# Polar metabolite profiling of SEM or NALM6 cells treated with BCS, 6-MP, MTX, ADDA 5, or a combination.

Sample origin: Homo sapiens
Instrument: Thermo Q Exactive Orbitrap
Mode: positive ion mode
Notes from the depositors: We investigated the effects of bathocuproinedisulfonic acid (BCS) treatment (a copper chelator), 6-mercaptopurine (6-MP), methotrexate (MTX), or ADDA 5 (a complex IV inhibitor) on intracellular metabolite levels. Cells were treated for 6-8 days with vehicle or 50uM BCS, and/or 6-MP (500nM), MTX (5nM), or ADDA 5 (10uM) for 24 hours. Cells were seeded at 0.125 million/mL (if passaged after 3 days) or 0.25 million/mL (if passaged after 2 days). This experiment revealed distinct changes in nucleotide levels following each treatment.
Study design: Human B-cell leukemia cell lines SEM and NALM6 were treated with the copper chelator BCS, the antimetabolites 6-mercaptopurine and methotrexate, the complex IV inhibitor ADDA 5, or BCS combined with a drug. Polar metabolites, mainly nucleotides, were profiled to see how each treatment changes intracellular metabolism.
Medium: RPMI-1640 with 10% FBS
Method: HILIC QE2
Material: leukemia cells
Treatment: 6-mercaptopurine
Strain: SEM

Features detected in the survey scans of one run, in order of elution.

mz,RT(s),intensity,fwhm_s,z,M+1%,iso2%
356.913,1121,4.9e5,30,-,-,-
970.746,1121,4.3e5,26,-,-,-
422.884,1121,3.9e5,28,-,-,-
504.805,1121,3.9e5,26,-,-,-
248.931,1121,2.7e5,22,-,-,-
549.869,1121,2.5e5,33,-,-,-
929.257,1121,2.5e5,19,-,-,-
594.832,1121,2.2e5,28,-,-,-
707.810,1123,1.3e6,25,-,-,-
870.701,1123,1.1e6,23,-,-,-
718.801,1123,1.0e6,20,-,-,-
932.702,1123,9.5e5,20,-,-,-
917.767,1123,9.3e5,14,-,-,-
656.801,1123,8.7e5,25,-,-,-
791.792,1123,8.7e5,23,-,-,-
332.868,1123,8.2e5,32,-,-,-
711.755,1123,7.5e5,16,-,-,-
128.964,1123,7.1e5,26,-,-,-
886.764,1123,6.9e5,22,-,-,-
771.782,1123,6.6e5,23,-,-,-
601.847,1123,6.0e5,25,-,-,-
804.727,1123,4.7e5,9,-,-,-
824.764,1123,4.6e5,20,-,-,-
689.772,1123,3.9e5,17,-,-,-
666.821,1123,3.7e5,17,-,-,-
697.320,1123,3.6e5,19,-,-,-
837.720,1123,3.6e5,26,-,-,-
294.873,1123,3.6e5,29,-,-,-
302.905,1123,3.4e5,23,-,-,-
877.746,1123,3.3e5,20,-,-,-
139.123,1123,2.9e5,368,-,-,-
70.754,1123,2.8e5,26,-,-,-
75.200,1123,2.7e5,19,-,-,-
761.293,1123,2.2e5,16,-,-,-
72.758,1123,2.1e5,14,-,-,-
610.768,1123,2.1e5,20,-,-,-
212.936,1124,1.4e6,32,-,-,-
519.839,1124,1.2e6,23,-,-,-
612.837,1124,1.2e6,20,-,-,-
128.946,1124,1.2e6,26,-,-,-
488.841,1124,1.1e6,23,-,-,-
954.684,1124,1.0e6,20,-,-,-
685.828,1124,1.0e6,25,-,-,-
234.930,1124,9.3e5,29,-,-,-
864.784,1124,8.0e5,16,-,-,-
959.756,1124,8.0e5,20,-,-,-
234.927,1124,7.5e5,28,-,-,-
572.805,1124,7.5e5,16,-,-,-
848.719,1124,7.5e5,22,-,-,-
729.792,1124,7.3e5,23,-,-,-
939.748,1124,6.7e5,22,-,-,-
398.840,1124,6.2e5,30,-,-,-
466.856,1124,5.5e5,17,-,-,-
941.720,1124,5.3e5,7,-,-,-
398.884,1124,5.1e5,29,-,-,-
526.831,1124,4.5e5,22,-,-,-
528.854,1124,4.2e5,19,-,-,-
677.311,1124,3.7e5,19,-,-,-
655.329,1124,3.4e5,19,-,-,-
404.886,1124,3.4e5,28,-,-,-
885.795,1124,3.2e5,14,-,-,-
446.877,1124,2.8e5,13,-,-,-
923.684,1124,2.7e5,25,-,-,-
544.797,1124,2.4e5,23,-,-,-
766.741,1124,2.3e5,12,-,-,-
908.782,1124,2.3e5,9,-,-,-
315.936,1124,2.2e5,22,-,-,-
79.647,1124,1.7e5,19,-,-,-
128.925,1124,1.6e5,16,-,-,-
100.752,1124,1.6e5,19,-,-,-
70.315,1124,1.4e5,25,-,-,-
603.820,1126,1.5e6,13,-,-,-
623.828,1126,1.3e6,22,-,-,-
950.738,1126,1.1e6,22,-,-,-
292.876,1126,1.1e6,32,-,-,-
833.784,1126,1.0e6,22,-,-,-
749.800,1126,1.0e6,19,-,-,-
583.810,1126,1.0e6,16,-,-,-
539.847,1126,1.0e6,22,-,-,-
727.820,1126,8.7e5,23,-,-,-
509.850,1126,6.4e5,19,1,39,-
855.764,1126,6.3e5,14,-,-,-
413.265,1126,5.6e5,29,-,-,-
976.665,1126,5.5e5,22,-,-,-
542.322,1126,4.8e5,12,-,-,-
842.800,1126,4.5e5,16,-,-,-
762.763,1126,4.2e5,14,-,-,-
960.257,1126,4.0e5,14,-,-,-
572.821,1126,3.9e5,19,-,-,-
981.738,1126,3.5e5,23,-,-,-
889.745,1126,3.3e5,17,-,-,-
462.877,1126,3.1e5,22,-,-,-
311.219,1126,3.1e5,25,-,-,-
688.302,1126,3.0e5,20,-,-,-
773.755,1126,2.8e5,14,-,-,-
823.294,1126,2.8e5,19,2,148,-
77.643,1126,2.3e5,16,-,-,-
559.856,1126,2.3e5,29,-,-,-
907.276,1126,2.2e5,16,-,-,-
509.348,1126,2.0e5,9,-,-,-
91.421,1126,1.8e5,16,-,-,-
70.753,1126,1.7e5,22,-,-,-
77.640,1126,1.7e5,20,-,-,-
82.089,1126,1.6e5,14,-,-,-
826.738,1127,1.6e6,23,-,-,-
561.828,1127,1.6e6,22,-,-,-
844.774,1127,1.5e6,23,-,-,-
643.837,1127,1.1e6,14,-,-,-
780.801,1127,1.0e6,19,-,-,-
811.802,1127,9.5e5,7,-,-,-
948.765,1127,7.6e5,13,-,-,-
740.783,1127,7.6e5,13,-,-,-
778.828,1127,6.8e5,25,-,-,-
717.831,1127,5.0e5,14,-,-,-
793.764,1127,4.0e5,17,-,-,-
73.196,1127,3.9e5,25,-,-,-
890.701,1127,3.6e5,14,-,-,-
784.736,1127,3.5e5,23,-,-,-
781.302,1127,3.5e5,19,-,-,-
792.293,1127,3.4e5,20,-,-,-
393.863,1127,3.3e5,29,-,-,-
979.765,1127,3.1e5,29,-,-,-
615.311,1127,2.9e5,23,-,-,-
961.727,1127,2.8e5,19,-,-,-
334.865,1127,2.7e5,29,-,-,-
467.344,1127,2.5e5,16,-,-,-
85.219,1127,2.0e5,30,-,-,-
605.791,1129,1.5e6,20,-,-,-
696.819,1129,1.2e6,20,-,-,-
802.782,1129,1.1e6,17,-,-,-
687.800,1129,9.9e5,19,-,-,-
694.846,1129,9.9e5,25,-,-,-
550.838,1129,9.5e5,23,-,-,-
645.810,1129,9.5e5,22,-,-,-
667.792,1129,7.8e5,19,-,-,-
477.846,1129,6.9e5,25,-,-,-
84.964,1129,6.8e5,20,-,-,-
610.864,1129,6.2e5,23,-,-,-
709.782,1129,6.0e5,20,-,-,-
655.831,1129,5.7e5,23,1,50,-
751.773,1129,5.7e5,20,-,-,-
438.832,1129,5.3e5,25,-,-,-
119.086,1129,5.3e5,309,-,-,-
910.721,1129,4.9e5,26,-,-,-
815.747,1129,4.3e5,16,-,-,-
274.890,1129,4.0e5,30,-,-,-
593.330,1129,3.7e5,23,-,-,-
638.796,1129,3.7e5,25,-,-,-
758.818,1129,3.5e5,20,-,-,-
519.822,1129,3.3e5,14,-,-,-
739.312,1129,3.3e5,19,-,-,-
943.682,1129,3.2e5,17,-,-,-
647.782,1129,3.1e5,10,-,-,-
317.915,1129,2.9e5,17,-,-,-
624.330,1129,2.9e5,22,-,-,-
918.268,1129,2.3e5,26,-,-,-
824.799,1129,2.1e5,12,-,-,-
133.079,1129,2.1e5,74,-,-,-
818.220,1129,1.8e5,12,-,-,-
506.801,1129,1.6e5,23,-,-,-
84.970,1129,1.4e5,20,-,-,-
209.973,1129,1.3e5,17,-,-,-
382.878,1130,1.3e6,29,-,-,-
274.894,1130,1.1e6,32,-,-,-
274.897,1130,9.6e5,30,-,-,-
875.774,1130,8.9e5,22,-,-,-
853.792,1130,8.1e5,17,-,-,-
413.859,1130,7.4e5,25,-,-,-
897.756,1130,7.2e5,17,-,-,-
866.758,1130,7.1e5,23,-,-,-
895.784,1130,6.8e5,9,-,-,-
813.774,1130,6.3e5,23,-,-,-
128.963,1130,5.8e5,20,-,-,-
937.775,1130,5.5e5,13,-,-,-
637.795,1130,5.0e5,25,-,-,-
946.791,1130,3.2e5,22,-,-,-
169.980,1130,3.0e5,32,-,-,-
447.347,1130,3.0e5,28,-,-,-
616.814,1130,2.9e5,23,-,-,-
635.320,1130,2.7e5,17,-,-,-
668.294,1130,2.7e5,12,-,-,-
876.275,1130,2.6e5,22,-,-,-
551.340,1130,2.2e5,13,-,-,-
86.974,1130,1.4e5,16,-,-,-
435.855,1131,1.0e6,23,-,-,-
769.810,1131,9.7e5,14,-,-,-
674.836,1131,6.4e5,14,-,-,-
157.083,1131,6.1e5,32,-,-,-
497.855,1131,5.9e5,17,-,-,-
274.935,1131,5.0e5,32,-,-,-
817.719,1131,4.7e5,20,-,-,-
888.739,1131,4.7e5,20,-,-,-
234.933,1131,4.7e5,22,-,-,-
358.918,1131,4.1e5,17,-,-,-
721.777,1131,3.6e5,23,-,-,-
728.321,1131,3.6e5,9,-,-,-
606.293,1131,3.2e5,19,-,-,-
320.904,1131,3.1e5,23,-,-,-
72.758,1131,2.2e5,14,-,-,-
803.282,1131,2.2e5,9,-,-,-
73.195,1131,1.9e5,22,-,-,-
500.329,1131,1.7e5,25,-,-,-
625.786,1133,9.7e5,20,-,-,-
250.949,1133,2.5e5,30,-,-,-
740.814,1133,2.1e5,14,-,-,-
421.870,1133,1.9e5,17,-,-,-
80.085,1133,1.5e5,20,-,-,-
835.756,1134,3.3e5,20,-,-,-
972.720,1134,3.1e5,17,-,-,-
297.921,1134,3.1e5,29,-,-,-
862.810,1134,3.1e5,22,-,-,-
213.160,1134,2.3e5,75,-,-,-
159.113,1134,2.3e5,71,-,-,-
298.922,1134,1.5e5,13,-,-,-
234.908,1136,8.4e5,32,-,-,-
128.991,1136,4.1e5,20,-,-,-
908.745,1136,3.3e5,23,-,-,-
865.284,1136,2.9e5,22,-,-,-
150.027,1136,2.2e5,71,-,-,-
425.287,1136,2.2e5,16,-,-,-
213.146,1136,2.2e5,35,-,-,-
144.982,1136,1.8e5,41,-,-,-
163.133,1136,1.8e5,65,-,-,-
342.896,1136,1.8e5,9,-,-,-
169.949,1137,5.4e5,28,-,-,-
420.331,1137,2.2e5,63,-,-,-
400.837,1137,2.1e5,13,-,-,-
292.908,1137,2.0e5,15,-,-,-
170.097,1139,2.6e5,474,-,-,-
125.071,1139,1.6e5,65,-,-,-
191.164,1139,1.5e5,18,-,-,-
172.141,1139,1.4e5,63,-,-,-
187.126,1140,3.5e5,681,-,-,-
250.177,1140,1.3e5,12,-,-,-
280.136,1140,1.3e5,33,-,-,-
316.188,1142,2.8e5,17,-,-,-
815.747,1142,1.6e5,16,-,-,-
140.971,1143,1.8e5,21,-,-,-
72.081,1143,1.6e5,46,-,-,-
226.937,1143,1.3e5,18,-,-,-
158.165,1145,7.0e5,99,-,-,-
113.107,1145,3.3e5,305,-,-,-
163.112,1145,2.3e5,62,-,-,-
203.223,1145,1.5e5,62,-,-,-
228.232,1145,1.4e5,45,-,-,-
204.913,1145,1.3e5,12,-,-,-
393.290,1145,1.3e5,4,-,-,-
136.022,1147,4.3e5,643,-,-,-
101.071,1147,1.3e5,63,-,-,-
186.944,1149,2.0e5,21,-,-,-
180.964,1149,1.8e5,21,-,-,-
146.925,1152,3.5e5,6,-,-,-
74.096,1153,1.0e6,49,-,-,-
279.159,1153,2.6e5,66,-,-,-
608.777,1156,2.4e5,11,-,-,-
418.856,1156,2.0e5,12,-,-,-
670.803,1156,1.3e5,11,-,-,-
780.711,1156,1.3e5,8,-,-,-
356.855,1158,1.5e6,12,1,4,6
396.848,1158,1.1e6,12,-,-,-
462.820,1158,7.3e5,12,-,-,-
502.813,1158,5.0e5,11,-,-,-
568.784,1158,4.9e5,11,-,-,-
674.747,1158,2.6e5,9,-,-,-
171.113,1158,2.2e5,61,-,-,-
158.154,1158,1.6e5,66,-,-,-
630.784,1158,1.6e5,9,-,-,-
608.803,1158,1.4e5,11,-,-,-
692.783,1158,1.3e5,11,-,-,-
546.803,1158,1.3e5,11,-,-,-
584.758,1159,2.9e5,8,-,-,-
334.874,1159,2.4e5,14,-,-,-
224.912,1159,2.1e5,12,-,-,-
440.838,1159,1.9e5,11,-,-,-
624.749,1159,1.5e5,8,-,-,-
690.721,1159,1.3e5,9,-,-,-
184.920,1161,1.2e6,15,-,-,-
478.794,1161,5.4e5,9,-,-,-
518.787,1161,2.8e5,9,-,-,-
306.858,1162,1.4e6,12,-,-,-
372.829,1162,9.4e5,11,1,3,13
412.822,1162,7.4e5,11,-,-,-
600.732,1162,2.1e5,9,-,-,-
350.848,1162,1.4e5,12,-,-,-
456.812,1162,1.4e5,9,-,-,-
494.768,1164,4.0e5,9,-,-,-
534.761,1164,2.1e5,9,-,-,-
308.856,1164,1.8e5,12,-,-,-
616.705,1164,1.6e5,8,-,-,-
178.873,1165,7.6e5,6,-,-,-
388.803,1165,6.9e5,12,1,4,19
428.796,1165,4.6e5,12,-,-,-
550.735,1165,1.5e5,11,-,-,-
80.954,1165,1.3e5,24,-,-,-
322.832,1167,1.0e6,18,-,-,-
200.894,1167,8.2e5,20,-,-,-
131.086,1167,5.3e5,674,-,-,-
444.770,1167,3.5e5,14,-,-,-
510.742,1167,3.4e5,12,-,-,-
324.830,1167,2.3e5,15,-,-,-
366.822,1167,1.3e5,14,-,-,-
78.956,1169,1.4e6,27,-,-,-
404.777,1170,5.4e5,35,-,-,-
526.716,1170,2.6e5,17,-,-,-
382.796,1170,1.7e5,35,-,-,-
460.744,1172,2.8e5,35,-,-,-
542.690,1172,2.2e5,34,1,13,45
406.775,1172,1.4e5,23,-,-,-
277.199,1172,1.3e5,58,-,-,-
338.806,1173,9.3e5,35,-,-,-
218.866,1173,1.3e5,28,-,-,-
332.162,1173,1.3e5,41,-,-,-
216.868,1175,6.4e5,29,-,-,-
340.804,1175,2.3e5,34,-,-,-
260.857,1175,1.6e5,26,-,-,-
422.749,1175,1.6e5,34,-,-,-
300.811,1176,4.4e5,31,-,-,-
180.872,1176,1.9e5,26,-,-,-
298.813,1178,1.6e6,32,-,-,-
96.928,1178,5.7e5,26,-,-,-
420.751,1178,4.5e5,32,-,-,-
250.051,1178,2.2e5,41,-,-,-
354.780,1179,6.5e5,31,-,-,-
356.778,1179,2.2e5,28,-,-,-
476.718,1179,2.1e5,31,-,-,-
232.842,1179,2.1e5,25,-,-,-
398.770,1179,1.8e5,23,-,-,-
558.663,1179,1.6e5,29,-,-,-
214.090,1179,1.6e5,63,-,-,-
482.752,1179,1.3e5,32,-,-,-
314.787,1181,6.7e5,23,-,-,-
176.872,1181,1.7e5,20,-,-,-
276.831,1181,1.4e5,25,-,-,-
520.709,1181,1.3e5,31,-,-,-
436.725,1182,3.0e5,28,-,-,-
370.753,1182,2.6e5,23,-,-,-
316.785,1184,2.3e5,23,-,-,-
438.723,1184,1.5e5,26,-,-,-
135.080,1188,5.2e5,71,-,-,-
149.023,1198,1.2e6,17,-,-,-
143.040,1198,1.3e5,44,-,-,-
